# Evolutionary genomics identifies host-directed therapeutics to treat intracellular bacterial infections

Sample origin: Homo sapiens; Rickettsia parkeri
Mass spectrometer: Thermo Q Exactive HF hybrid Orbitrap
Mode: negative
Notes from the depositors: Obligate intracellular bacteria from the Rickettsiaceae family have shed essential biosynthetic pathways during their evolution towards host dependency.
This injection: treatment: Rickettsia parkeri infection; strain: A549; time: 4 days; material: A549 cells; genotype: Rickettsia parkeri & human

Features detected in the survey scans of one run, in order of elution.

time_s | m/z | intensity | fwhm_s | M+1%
187 | 242.0104 | 2.5e5 | 19 | -
187 | 175.0263 | 2.2e5 | 22 | -
187 | 319.9533 | 1.5e5 | 17 | -
187 | 140.9860 | 1.4e5 | 4 | -
189 | 151.0226 | 5.6e5 | 10 | -
189 | 140.9860 | 1.6e5 | 5 | -
190 | 301.8926 | 1.2e5 | 22 | -
190 | 406.1113 | 1.2e5 | 15 | -
191 | 104.0208 | 9.0e5 | 3 | -
191 | 231.9816 | 1.8e5 | 19 | -
193 | 289.0396 | 1.0e5 | 14 | -
194 | 143.0349 | 2.4e5 | 13 | -
195 | 163.8973 | 9.3e4 | 21 | -
196 | 180.8996 | 1.6e5 | 23 | -
196 | 155.8656 | 1.2e5 | 33 | -
196 | 129.0191 | 1.1e5 | 10 | -
196 | 174.9641 | 1.0e5 | 26 | -
196 | 207.8367 | 1.5e5 | 19 | -
198 | 132.0156 | 1.5e5 | 6 | -
200 | 188.0928 | 3.4e5 | 12 | 12
200 | 218.0465 | 1.5e5 | 4 | -
200 | 140.9860 | 1.7e5 | 10 | -
201 | 393.1341 | 2.1e5 | 7 | -
201 | 342.9684 | 1.1e5 | 7 | -
201 | 281.0991 | 6.6e5 | 8 | -
201 | 244.0998 | 5.8e5 | 6 | 12
201 | 459.1963 | 1.2e5 | 4 | -
201 | 322.0770 | 1.1e5 | 6 | -
201 | 278.0591 | 1.0e5 | 8 | -
201 | 307.9994 | 9.9e4 | 5 | -
202 | 378.9451 | 2.7e5 | 7 | -
202 | 88.0404 | 9.5e4 | 8 | -
202 | 437.2142 | 6.5e5 | 5 | 22
202 | 128.9595 | 9.6e4 | 52 | -
203 | 276.0620 | 3.3e5 | 8 | -
203 | 332.0964 | 2.9e5 | 7 | -
203 | 286.0909 | 2.3e5 | 6 | -
203 | 343.9762 | 1.9e5 | 7 | 17
203 | 318.0284 | 1.8e5 | 6 | -
203 | 303.0810 | 1.5e5 | 7 | -
203 | 243.1033 | 1.4e5 | 6 | -
203 | 146.0821 | 1.3e5 | 7 | -
203 | 116.0352 | 3.4e5 | 11 | -
203 | 380.9420 | 2.6e5 | 7 | -
204 | 299.8293 | 9.4e4 | 11 | -
205 | 171.9469 | 4.9e5 | 4 | -
205 | 202.0380 | 3.7e5 | 3 | -
206 | 203.0347 | 5.2e5 | 4 | 14
206 | 159.0277 | 2.3e5 | 3 | -
206 | 177.0381 | 1.6e5 | 3 | -
206 | 91.0058 | 1.6e5 | 8 | -
206 | 158.0313 | 1.3e5 | 3 | -
206 | 176.0420 | 9.3e4 | 4 | -
206 | 133.0313 | 6.9e5 | 4 | -
206 | 90.9874 | 2.4e5 | 8 | -
206 | 132.0349 | 1.7e5 | 4 | -
206 | 330.1172 | 1.2e5 | 4 | -
206 | 195.0487 | 1.0e5 | 3 | -
206 | 236.0928 | 9.8e4 | 7 | -
206 | 201.9574 | 9.5e4 | 3 | -
207 | 316.1208 | 7.1e5 | 5 | 16
207 | 308.1352 | 2.5e5 | 4 | -
207 | 237.0051 | 1.8e5 | 14 | -
207 | 339.0082 | 1.2e5 | 4 | -
207 | 91.0310 | 9.6e4 | 2 | -
208 | 315.1244 | 2.3e5 | 4 | -
208 | 387.0263 | 9.2e4 | 4 | -
208 | 286.0368 | 1.1e5 | 10 | -
208 | 125.8730 | 2.0e5 | 9 | -
209 | 160.0298 | 5.7e5 | 10 | -
209 | 130.0331 | 2.8e5 | 35 | -
209 | 100.0040 | 1.5e5 | 4 | -
209 | 126.9981 | 1.2e5 | 12 | -
209 | 274.0595 | 1.0e5 | 16 | -
209 | 198.8083 | 1.0e5 | 15 | -
209 | 142.0509 | 9.4e4 | 4 | -
209 | 231.9674 | 4.9e5 | 12 | -
209 | 278.9808 | 3.9e5 | 10 | -
209 | 173.0455 | 3.1e5 | 8 | -
209 | 130.9925 | 2.9e5 | 50 | -
209 | 245.0601 | 2.6e5 | 13 | -
209 | 241.0105 | 2.5e5 | 22 | -
209 | 303.0700 | 1.9e5 | 7 | -
209 | 275.0558 | 1.5e5 | 11 | -
209 | 217.8832 | 1.2e5 | 3 | -
209 | 271.0011 | 1.0e5 | 7 | -
210 | 82.9719 | 2.3e5 | 184 | -
210 | 168.0665 | 1.2e5 | 18 | -
210 | 323.0067 | 3.3e5 | 7 | -
210 | 192.9980 | 2.2e5 | 15 | -
210 | 283.0296 | 1.7e5 | 5 | -
210 | 198.0600 | 1.4e5 | 7 | -
210 | 155.9518 | 1.3e5 | 13 | -
210 | 236.0086 | 1.3e5 | 8 | -
211 | 233.0448 | 4.1e5 | 10 | -
211 | 244.9680 | 3.6e5 | 18 | -
211 | 217.0120 | 2.9e5 | 14 | -
211 | 133.0505 | 2.3e5 | 7 | -
211 | 230.0523 | 1.5e5 | 10 | -
211 | 117.0556 | 9.9e4 | 3 | -
211 | 94.9950 | 4.6e5 | 42 | -
211 | 187.0608 | 2.8e5 | 5 | -
211 | 91.0310 | 1.8e5 | 6 | -
211 | 180.0594 | 9.8e4 | 5 | -
211 | 229.9523 | 3.2e5 | 8 | -
211 | 223.0197 | 1.5e5 | 13 | -
212 | 146.9829 | 5.1e5 | 19 | -
212 | 187.0872 | 3.5e5 | 6 | -
212 | 134.0306 | 2.6e5 | 9 | -
212 | 93.0458 | 2.6e5 | 8 | -
212 | 209.0042 | 2.6e5 | 10 | -
212 | 89.2616 | 2.5e5 | 6 | -
212 | 135.0299 | 2.1e5 | 12 | -
212 | 88.7880 | 2.0e5 | 5 | -
212 | 205.0523 | 1.7e5 | 10 | -
212 | 355.0200 | 1.6e5 | 13 | -
212 | 235.0450 | 1.5e5 | 11 | -
212 | 143.0712 | 1.3e5 | 6 | -
212 | 245.9661 | 1.3e5 | 8 | -
212 | 299.8953 | 1.1e5 | 3 | -
212 | 358.9953 | 1.0e5 | 14 | -
212 | 238.0069 | 9.4e4 | 12 | -
212 | 232.9753 | 9.8e5 | 12 | -
212 | 135.0270 | 8.3e5 | 12 | -
212 | 87.0088 | 7.7e5 | 13 | -
212 | 157.0117 | 7.1e5 | 22 | -
212 | 215.8862 | 6.9e5 | 22 | -
212 | 99.9258 | 6.4e5 | 24 | -
212 | 153.0668 | 4.6e5 | 6 | -
212 | 178.9203 | 4.0e5 | 21 | -
212 | 227.0673 | 3.0e5 | 6 | -
212 | 71.0138 | 2.4e5 | 9 | -
212 | 308.9980 | 2.3e5 | 10 | -
212 | 291.0075 | 2.2e5 | 47 | -
212 | 241.9735 | 2.2e5 | 18 | -
212 | 144.9594 | 2.2e5 | 7 | -
212 | 92.9279 | 2.0e5 | 9 | -
212 | 221.9028 | 1.9e5 | 6 | -
212 | 249.8659 | 1.8e5 | 10 | -
212 | 341.0043 | 1.8e5 | 24 | -
212 | 186.0405 | 1.6e5 | 9 | -
212 | 343.0581 | 1.6e5 | 9 | -
212 | 214.9460 | 1.4e5 | 12 | -
212 | 193.0868 | 1.0e5 | 2 | -
212 | 113.0074 | 1.0e5 | 20 | -
213 | 125.0010 | 3.0e5 | 13 | -
213 | 92.9957 | 2.0e5 | 75 | -
213 | 373.0104 | 1.5e5 | 15 | -
213 | 72.9931 | 1.3e5 | 17 | -
213 | 198.8083 | 1.3e5 | 29 | -
213 | 191.0135 | 1.2e5 | 20 | -
213 | 103.0399 | 1.2e5 | 8 | -
213 | 183.0662 | 1.1e5 | 5 | -
213 | 321.0760 | 4.3e5 | 21 | -
213 | 239.0035 | 3.0e5 | 10 | -
213 | 305.0230 | 1.2e5 | 15 | -
213 | 325.0086 | 9.3e4 | 6 | -
213 | 185.0122 | 1.8e5 | 14 | -
213 | 288.9857 | 1.5e5 | 12 | -
213 | 118.9924 | 1.0e5 | 26 | -
213 | 337.0296 | 9.5e4 | 13 | -
214 | 127.0011 | 2.2e5 | 23 | -
214 | 405.0171 | 1.2e5 | 15 | -
214 | 356.9990 | 9.7e4 | 4 | -
214 | 127.8701 | 1.8e5 | 11 | -
215 | 148.9799 | 1.7e5 | 19 | -
215 | 247.0007 | 9.7e4 | 15 | -
215 | 144.0301 | 1.5e5 | 17 | -
215 | 174.0018 | 1.4e5 | 20 | -
215 | 91.0202 | 2.1e5 | 6 | -
215 | 233.9467 | 1.0e5 | 14 | -
215 | 289.0115 | 9.7e4 | 11 | -
218 | 201.8020 | 5.3e5 | 52 | -
218 | 279.0681 | 1.3e5 | 7 | -
218 | 159.0275 | 1.2e5 | 5 | -
218 | 217.8832 | 1.1e5 | 12 | -
218 | 333.0179 | 1.1e5 | 4 | -
218 | 187.0493 | 2.7e5 | 5 | -
218 | 157.8629 | 1.1e5 | 7 | -
218 | 187.8609 | 4.9e5 | 47 | -
220 | 132.0349 | 1.1e5 | 13 | -
221 | 94.9250 | 1.4e5 | 5 | -
221 | 119.9469 | 1.1e5 | 11 | -
222 | 101.9337 | 1.3e5 | 19 | -
222 | 189.8580 | 2.5e5 | 49 | -
222 | 179.0342 | 1.5e5 | 25 | -
222 | 217.0650 | 1.2e5 | 14 | -
222 | 236.0085 | 1.1e5 | 4 | -
223 | 213.8892 | 8.8e5 | 22 | -
223 | 251.8629 | 1.5e5 | 6 | -
223 | 264.9915 | 1.4e5 | 5 | -
223 | 158.8465 | 1.4e5 | 39 | -
223 | 201.9574 | 1.1e5 | 14 | -
223 | 319.0022 | 1.0e5 | 7 | -
223 | 423.0076 | 9.5e4 | 10 | -
223 | 187.0491 | 1.8e5 | 5 | -
223 | 232.0479 | 4.5e5 | 14 | -
223 | 199.0723 | 1.1e5 | 9 | -
223 | 200.9980 | 1.1e5 | 14 | -
224 | 220.1012 | 4.0e5 | 13 | -
